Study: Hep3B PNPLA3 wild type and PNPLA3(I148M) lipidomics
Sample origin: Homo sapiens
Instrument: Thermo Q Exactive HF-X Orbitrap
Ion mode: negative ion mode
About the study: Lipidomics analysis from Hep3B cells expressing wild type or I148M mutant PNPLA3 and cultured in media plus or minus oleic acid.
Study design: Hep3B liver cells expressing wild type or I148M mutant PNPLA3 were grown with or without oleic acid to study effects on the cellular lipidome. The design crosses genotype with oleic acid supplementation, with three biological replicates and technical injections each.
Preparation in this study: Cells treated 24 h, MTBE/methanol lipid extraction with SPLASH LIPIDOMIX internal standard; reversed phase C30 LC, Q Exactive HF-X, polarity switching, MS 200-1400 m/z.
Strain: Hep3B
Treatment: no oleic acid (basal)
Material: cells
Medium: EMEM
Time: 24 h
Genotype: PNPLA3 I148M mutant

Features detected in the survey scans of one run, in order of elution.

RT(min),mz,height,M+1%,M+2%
5.49,271.0159,2.0e5,-,-
5.49,861.5923,1.9e5,-,-
5.49,249.9635,1.9e5,21,-
5.49,327.2540,1.1e5,21,-
5.49,362.9416,5.2e4,-,-
5.49,588.8977,4.1e4,-,-
5.50,357.2800,1.1e5,-,-
5.50,426.1715,9.9e4,-,-
5.50,758.5876,7.1e4,58,-
5.88,210.9687,4.1e4,-,-
5.91,249.9779,2.5e5,-,-
5.91,207.9308,4.9e4,-,-
5.91,232.9308,4.4e4,-,-
5.94,533.2918,5.1e4,29,-
5.96,300.0964,1.7e5,-,-
5.97,622.4091,4.2e4,47,-
6.07,596.3934,2.1e5,33,10
6.07,534.3564,1.6e5,27,-
6.19,812.5858,4.7e4,-,-
6.19,727.6483,4.3e4,-,-
6.20,859.5876,3.0e5,60,27
6.20,735.5819,1.9e5,55,42
6.20,742.6321,1.3e5,55,14
6.20,314.1122,6.5e4,16,-
6.20,743.5949,5.2e4,64,-
6.20,760.5854,5.2e4,-,-
6.22,715.6132,7.6e4,51,-
6.23,811.5823,9.0e4,-,-
6.25,793.6291,3.4e5,48,13
6.26,446.3764,1.0e5,33,-
6.28,839.6188,8.4e4,70,32
6.32,467.2140,8.8e4,39,-
6.32,581.2071,7.3e4,37,19
6.43,407.2473,5.7e4,35,-
6.58,747.6171,1.7e5,-,-
6.72,214.4746,3.9e4,-,-
6.79,625.2698,7.3e4,40,26
6.81,327.2904,6.9e4,-,-
6.88,494.3624,1.4e5,26,-
6.88,582.4139,9.8e4,30,-
6.90,522.3563,3.9e4,-,-
7.00,839.4873,2.3e5,47,14
7.05,409.3111,7.1e4,-,-
7.07,1043.0507,4.5e4,-,-
7.11,232.9863,1.8e5,-,-
7.11,520.9098,1.1e5,-,-
7.11,214.4747,5.9e4,-,-
7.11,758.5879,4.6e4,64,-
7.11,1045.0662,4.5e4,-,-
7.11,773.6420,4.2e4,56,-
7.12,815.4873,2.2e5,60,19
7.12,715.6132,8.2e4,-,-
7.12,452.9227,6.4e4,-,-
7.12,207.0882,5.5e4,-,-
7.12,300.9751,4.4e4,-,-
7.14,725.6416,3.5e5,48,-
7.14,735.5818,2.6e5,53,-
7.14,839.6186,2.4e5,68,65
7.14,283.2642,1.7e5,19,-
7.14,742.6321,1.7e5,60,-
7.14,316.9476,1.2e5,-,-
7.14,294.9500,1.1e5,-,-
7.14,446.9054,1.0e5,-,-
7.14,743.5949,8.1e4,-,-
7.14,309.2798,7.5e4,-,-
7.14,399.1844,7.2e4,34,-
7.14,481.3324,5.6e4,-,-
7.14,857.5715,5.3e4,68,-
7.14,304.9139,4.7e4,-,-
7.14,440.8885,4.5e4,-,-
7.14,717.6119,4.2e4,50,-
7.14,329.2696,4.0e4,-,-
7.15,383.1895,9.3e4,26,-
7.15,514.8930,8.8e4,-,-
7.15,473.2824,5.2e4,-,-
7.15,582.8804,4.7e4,-,-
7.15,829.5931,3.8e4,72,-
7.27,789.4719,8.0e4,40,-
7.29,593.4060,1.5e5,39,-
7.29,661.3935,5.1e4,-,-
7.30,661.4393,7.5e4,49,-
7.37,691.5033,6.8e4,55,-
7.38,210.9687,4.8e4,-,-
7.39,214.4715,4.7e4,-,-
7.42,773.6415,4.4e4,-,-
7.46,348.9538,6.8e4,-,-
7.47,250.9645,3.9e4,-,-
7.49,811.5821,2.3e5,52,-
7.49,473.2823,6.3e4,-,-
7.49,1064.4503,5.1e4,-,-
7.49,745.6477,4.7e4,-,-
7.49,716.6165,4.3e4,-,-
7.50,271.0158,2.7e5,-,-
7.50,212.9104,2.4e5,-,-
7.50,839.6183,1.9e5,81,-
7.50,841.6277,1.8e5,70,-
7.50,248.9726,1.6e5,-,-
7.50,222.8777,1.5e5,-,-
7.50,737.5804,1.0e5,56,-
7.50,1069.4640,9.8e4,60,-
7.50,407.1686,7.5e4,-,-
7.50,224.8799,6.4e4,-,-
7.50,1137.4514,6.2e4,-,-
7.50,1131.4334,6.1e4,-,-
7.50,212.9986,5.8e4,-,-
7.50,760.5854,5.5e4,-,-
7.50,727.6485,5.5e4,-,-
7.50,1199.4199,5.1e4,-,-
7.50,344.9790,4.7e4,-,-
7.50,302.8279,4.5e4,-,-
7.50,887.6194,4.3e4,-,-
7.50,296.8930,4.2e4,-,-
7.50,211.0971,4.1e4,-,-
7.52,1001.4775,1.5e5,79,37
7.52,368.9613,1.1e5,-,-
7.52,299.9189,9.5e4,-,-
7.52,691.4554,8.9e4,31,-
7.52,995.4589,7.9e4,-,-
7.52,821.6594,5.0e4,-,-
7.52,329.2333,4.6e4,-,-
7.52,1063.4453,4.5e4,-,-
7.52,453.4310,4.3e4,-,-
7.52,430.0688,4.0e4,-,-
7.52,840.5397,3.9e4,-,-
7.52,216.3804,3.8e4,-,-
7.53,816.5397,5.7e4,-,-
7.53,429.3372,5.0e4,-,-
7.58,650.4404,1.0e5,-,-
7.59,562.3876,3.6e5,31,10
7.61,717.5191,2.1e5,37,11
7.61,859.4764,8.5e4,49,-
7.63,858.5487,5.4e4,-,-
7.64,694.4667,1.4e5,41,-
7.64,506.3613,6.2e4,26,-
7.64,297.0590,4.4e4,-,-
7.72,717.4717,2.0e5,42,14
7.73,624.4248,7.8e4,44,-
7.78,664.4347,4.7e4,38,-
7.84,229.9055,5.0e4,-,-
7.86,750.4831,6.0e4,40,26
7.92,885.4900,3.9e4,-,-
7.95,843.5182,2.9e5,54,15
7.98,917.5397,4.1e4,-,-
8.12,705.5192,1.4e5,43,11
8.18,901.5455,6.6e4,54,-
8.21,767.4875,1.2e5,50,-
8.24,829.4877,1.2e5,55,-
8.24,216.8792,7.1e4,-,-
8.24,866.5556,7.1e4,-,-
8.25,665.4402,3.9e4,-,-
8.27,868.5703,8.1e4,-,-
8.29,842.5557,2.5e5,56,-
8.30,935.5063,5.1e4,60,-
8.33,869.5747,4.8e4,47,-
8.35,228.9054,3.9e5,-,-
8.35,743.4874,2.5e5,46,12
8.35,901.5452,4.7e4,68,-
8.36,896.5450,1.0e5,62,21
8.36,778.5027,7.5e4,39,-
8.36,735.5299,5.8e4,45,-
8.38,731.4878,1.4e5,44,-
8.38,754.5029,1.0e5,49,-
8.39,690.4510,7.3e4,-,-
8.39,820.5701,3.9e4,50,-
8.41,855.5032,3.3e5,55,17
8.41,763.5611,9.2e4,51,-
8.41,844.5666,5.9e4,42,-
8.42,691.4554,1.2e5,45,-
8.42,791.4870,9.1e4,39,-
8.42,708.4844,7.3e4,36,-
8.44,1082.6480,6.7e4,67,-
8.45,1269.7313,1.3e5,64,30
8.47,780.5182,1.1e5,45,-
8.47,219.8782,7.8e4,-,-
8.48,731.5343,9.6e4,47,-
8.48,808.4920,4.8e4,46,-
8.50,832.5208,4.3e4,-,-
8.51,520.3770,3.5e5,33,-
8.53,864.5010,1.1e5,58,-
8.53,736.4929,5.8e4,62,-
8.53,752.4879,4.8e4,-,-
8.53,804.5191,4.4e4,-,-
8.56,1040.6376,1.4e5,66,-
8.56,355.3218,1.2e5,29,-
8.56,920.5960,1.2e5,60,24
8.56,492.3824,6.2e4,38,-
8.56,945.2025,5.2e4,71,83
8.56,932.4887,4.3e4,54,-
8.58,329.0325,1.7e5,-,-
8.58,764.4989,1.2e5,45,-
8.59,717.4716,2.7e5,40,-
8.61,761.5456,3.2e5,41,-
8.62,734.4997,5.7e4,49,-
8.64,776.4498,5.1e4,-,-
8.64,227.9816,4.2e4,-,-
8.65,550.3880,8.6e4,-,-
8.68,1370.7774,1.5e5,74,37
8.68,890.5169,1.4e5,-,-
8.68,387.1027,3.8e4,-,-
8.70,522.3930,1.3e5,-,-
8.70,958.5039,6.4e4,-,-
8.70,823.5788,4.2e4,-,-
8.71,693.4715,3.5e5,37,-
8.71,872.5446,1.8e5,51,-
8.71,901.5454,1.1e5,54,-
8.71,221.8784,5.8e4,-,-
8.71,212.9644,4.3e4,-,-
8.73,825.5376,1.3e5,-,-
8.73,757.5026,1.1e5,-,-
8.73,264.9343,8.1e4,-,-
8.73,891.5199,6.7e4,-,-
8.73,846.5316,4.2e4,-,-
8.73,401.0826,4.1e4,-,-
8.74,929.4774,1.0e5,65,-
8.74,767.4872,4.1e4,-,-
8.76,666.4504,1.5e5,44,-
8.76,407.1686,1.5e5,-,-
8.76,594.4349,8.6e4,-,-
8.76,430.0688,5.3e4,-,-
8.77,861.4901,2.6e5,63,-
8.77,718.5745,1.7e5,-,-
8.77,831.5134,9.0e4,-,-
8.77,242.9943,6.8e4,-,-
8.77,997.4650,5.6e4,-,-
8.79,1167.7006,3.7e5,75,30
8.79,236.9298,6.3e4,-,-
8.80,802.4638,2.1e5,55,-
8.80,870.4517,8.6e4,-,-
8.80,774.5208,5.4e4,-,-
8.80,215.1285,5.0e4,-,-
8.80,229.1442,4.1e4,-,-
8.82,212.9788,3.3e5,-,-
8.82,610.4454,2.2e5,46,-
8.82,784.4918,1.2e5,51,-
8.82,743.6344,7.8e4,-,-
8.82,763.5126,5.6e4,-,-
8.83,815.5613,2.3e5,55,-
8.83,297.1529,9.8e4,-,-
8.83,684.4606,9.0e4,-,-
8.83,297.1622,5.9e4,-,-
8.83,226.9654,3.9e4,-,-
8.85,866.5551,1.1e5,-,-
8.85,239.0922,7.1e4,-,-
8.85,691.5556,6.8e4,-,-
8.85,1086.4525,6.3e4,-,-
8.85,311.2229,5.4e4,-,-
8.85,227.0923,4.1e4,-,-
8.87,861.5927,1.6e5,-,-
8.87,898.5613,1.3e5,66,-
8.87,1018.4672,7.1e4,-,-
8.88,299.9189,1.9e5,-,-
8.88,819.5893,1.7e5,-,-
8.88,736.5850,1.2e5,-,-
8.88,1024.4827,1.2e5,-,-
8.88,904.4931,7.5e4,-,-
8.88,218.8776,6.6e4,-,-
8.88,383.3533,6.4e4,-,-
8.88,483.4419,5.9e4,-,-
8.88,302.8296,5.7e4,-,-
8.88,756.5186,5.7e4,-,-
8.88,440.4192,3.8e4,-,-
8.89,795.6358,2.4e5,24,-
8.89,750.6064,1.8e5,-,-
8.89,766.5243,1.3e5,-,-
8.89,236.1051,9.7e4,-,-
8.89,754.5032,7.5e4,-,-
8.89,204.8847,6.6e4,-,-
8.89,205.1305,4.4e4,-,-
8.91,811.5827,2.6e5,59,-
8.91,214.4737,1.8e5,-,-
8.92,949.4743,1.7e5,56,-
8.92,204.8794,7.7e4,-,-
8.92,787.4784,6.8e4,-,-
8.92,239.1287,4.5e4,-,-
8.94,743.4873,3.6e5,59,-
8.94,955.4926,3.6e5,62,24
8.94,749.6023,3.5e5,-,-
8.94,904.6006,3.1e5,50,-
8.94,681.6153,2.6e5,40,-
8.94,473.2823,2.3e5,29,-
8.94,1023.4799,1.7e5,-,-
8.94,829.5923,1.7e5,-,-
8.94,830.5953,1.6e5,-,-
8.94,1640.0424,1.5e5,-,-
8.94,743.5949,1.4e5,70,-
8.94,826.3953,1.2e5,-,-
8.94,1642.0488,1.2e5,-,-
8.94,812.7272,1.2e5,-,-
8.94,1085.4487,9.5e4,-,-
8.94,455.4104,8.7e4,-,-
8.94,294.1792,6.6e4,-,-
8.94,827.4146,5.6e4,-,-
8.94,233.9303,5.4e4,-,-
8.94,271.2280,5.3e4,-,-
8.94,933.4993,5.0e4,-,-
8.94,486.9969,4.0e4,-,-
8.96,620.4506,3.9e5,46,-
8.96,795.5880,2.4e5,-,-
8.96,839.6187,2.3e5,50,72
8.96,895.5498,2.0e5,61,-
8.96,796.5908,2.0e5,-,-
8.96,727.5998,1.2e5,59,-
8.96,1017.4625,1.2e5,-,-
8.96,1091.4677,1.1e5,-,-
8.96,760.5146,1.1e5,-,-
8.96,819.9501,1.0e5,-,-
8.96,481.3321,9.8e4,-,-
8.96,791.6132,7.7e4,-,-
8.96,242.1759,7.3e4,-,-
8.96,903.4790,6.9e4,-,-
8.96,313.2385,6.4e4,-,-
8.96,1153.4358,6.4e4,-,-
8.96,329.2336,6.0e4,-,-
8.96,971.4667,5.1e4,-,-
8.96,530.3098,4.5e4,-,-
8.96,203.0597,4.2e4,-,-
8.97,787.5223,2.0e5,52,-
8.97,552.4636,1.8e5,-,-
8.97,1494.0548,7.3e4,91,-
8.97,843.5062,7.1e4,-,-
8.97,767.5266,6.2e4,-,-
8.97,202.9284,4.0e4,-,-
8.98,659.5123,3.9e5,47,-
8.98,710.4773,1.9e5,41,-
8.98,248.9725,1.5e5,-,-
8.98,857.5206,1.2e5,-,-
8.98,1257.7320,9.1e4,-,-
9.00,922.5607,8.0e4,-,-
9.00,842.5554,6.7e4,-,-
9.00,312.1719,5.7e4,-,-
9.00,242.9943,4.7e4,-,-
9.02,1067.6568,4.6e4,-,-
9.02,250.9645,4.1e4,-,-
9.03,956.5615,1.3e5,56,-
9.03,220.8771,9.4e4,-,-
9.03,430.0691,4.9e4,-,-
9.03,304.9139,3.9e4,-,-
9.05,1354.7839,2.1e5,69,34
9.05,378.9183,5.8e4,-,-
9.05,310.9310,5.6e4,-,-
9.05,359.0710,4.4e4,-,-
9.05,210.9687,3.9e4,-,-
9.05,514.8931,3.8e4,-,-
9.06,857.5331,1.0e5,50,-
9.06,758.5424,8.4e4,52,-
9.06,718.5746,8.2e4,-,-
9.06,212.9988,4.2e4,-,-
9.08,813.4909,1.6e5,43,-
9.08,881.4781,6.8e4,-,-
9.08,401.0825,4.0e4,-,-
9.09,958.5038,4.4e4,-,-
9.11,248.9727,1.6e5,-,-
9.11,834.5095,6.0e4,-,-
9.11,875.4608,4.2e4,-,-
9.12,869.5190,2.8e5,61,-
9.12,806.4978,2.3e5,-,-
9.12,275.0763,5.7e4,-,-
9.12,859.5389,4.3e4,-,-
9.14,926.4606,7.3e4,-,-
9.14,783.5186,6.5e4,-,-
9.14,703.5902,5.8e4,-,-
9.14,891.5201,5.6e4,-,-
9.14,314.1122,5.0e4,-,-
9.14,1056.4180,4.1e4,-,-
9.14,211.0973,4.1e4,-,-
9.15,722.4231,1.1e5,-,-
9.15,704.4669,1.1e5,-,-
9.15,988.4294,5.6e4,-,-
9.15,726.5107,5.1e4,-,-
9.15,722.8509,5.1e4,-,-
9.15,763.5108,4.8e4,-,-
9.15,781.5211,4.6e4,-,-
9.15,712.4689,4.1e4,-,-
9.17,807.5171,1.3e5,-,-
9.17,750.6047,9.9e4,-,-
9.17,719.5726,4.5e4,-,-
9.18,767.4875,3.3e5,39,-
9.18,701.5842,3.2e5,60,-
9.18,858.4731,1.7e5,46,-
9.18,705.4709,1.3e5,-,-
9.18,875.5069,9.4e4,42,-
9.18,1423.0481,9.2e4,74,-
9.18,730.4666,7.2e4,-,-
9.18,920.4432,7.0e4,-,-
9.18,1399.9944,6.1e4,-,-
9.18,728.1906,5.1e4,-,-
9.18,836.4768,4.9e4,-,-
9.18,950.5159,4.7e4,-,-
9.18,853.4591,4.6e4,-,-
9.18,816.5389,4.5e4,-,-
9.18,716.8726,4.5e4,-,-
9.18,227.0922,4.4e4,-,-
9.20,943.4959,8.1e4,-,-
9.20,927.4653,4.5e4,-,-
9.21,725.5072,3.0e5,-,-
9.21,722.5571,1.3e5,-,-
9.21,722.5726,1.2e5,-,-
9.21,771.5780,1.2e5,-,-
9.21,792.5397,1.1e5,47,-
9.21,808.5206,4.9e4,-,-
